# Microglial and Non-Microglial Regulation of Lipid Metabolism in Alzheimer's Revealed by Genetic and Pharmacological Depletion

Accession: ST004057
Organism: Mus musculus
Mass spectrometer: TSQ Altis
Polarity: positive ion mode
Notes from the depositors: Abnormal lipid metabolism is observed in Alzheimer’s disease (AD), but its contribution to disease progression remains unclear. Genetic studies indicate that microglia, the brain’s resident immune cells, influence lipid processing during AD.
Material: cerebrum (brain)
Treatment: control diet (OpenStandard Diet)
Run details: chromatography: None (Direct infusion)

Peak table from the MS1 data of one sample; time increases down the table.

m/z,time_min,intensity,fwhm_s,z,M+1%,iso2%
637.6,0.72,2.4e5,273,-,-,-
649.5,0.72,2.4e5,266,-,-,-
995.8,0.72,2.3e5,14,-,-,-
571.8,0.72,2.3e5,18,-,-,-
636.4,0.72,2.2e5,20,-,-,-
967.9,0.72,2.1e5,31,-,-,-
966.1,0.72,2.1e5,26,-,-,-
627.0,0.72,2.0e5,13,-,-,-
606.9,0.72,1.7e5,16,-,-,-
586.0,0.72,1.5e5,10,-,-,-
999.0,0.73,2.6e5,9,-,-,-
651.9,0.73,2.4e5,10,-,-,-
974.0,0.73,2.2e5,14,-,-,-
923.1,0.73,2.0e5,9,-,-,-
557.4,0.73,1.9e5,28,-,-,-
523.8,0.73,1.8e5,14,-,-,-
720.0,0.73,1.6e5,6,-,-,-
916.4,0.75,2.6e5,19,-,-,-
582.9,0.75,2.3e5,33,-,-,-
975.0,0.75,2.2e5,25,-,-,-
588.6,0.75,2.1e5,40,-,-,-
612.6,0.75,2.1e5,276,-,-,-
640.0,0.75,2.1e5,276,-,-,-
559.1,0.75,2.0e5,8,-,-,-
612.0,0.75,1.9e5,16,-,-,-
953.1,0.75,1.8e5,11,-,-,-
904.2,0.75,1.8e5,16,-,-,-
521.7,0.75,1.6e5,10,-,-,-
584.8,0.75,1.4e5,7,-,-,-
958.6,0.77,2.2e5,15,-,-,-
635.0,0.77,2.0e5,19,-,-,-
957.2,0.77,1.9e5,11,-,-,-
665.2,0.78,2.3e5,12,-,-,-
511.2,0.78,2.0e5,27,-,-,-
927.1,0.78,2.0e5,16,-,-,-
610.4,0.78,1.9e5,255,-,-,-
665.9,0.78,1.9e5,271,-,-,-
556.8,0.78,1.7e5,12,-,-,-
660.1,0.78,1.7e5,10,-,-,-
983.5,0.80,2.8e5,371,-,-,-
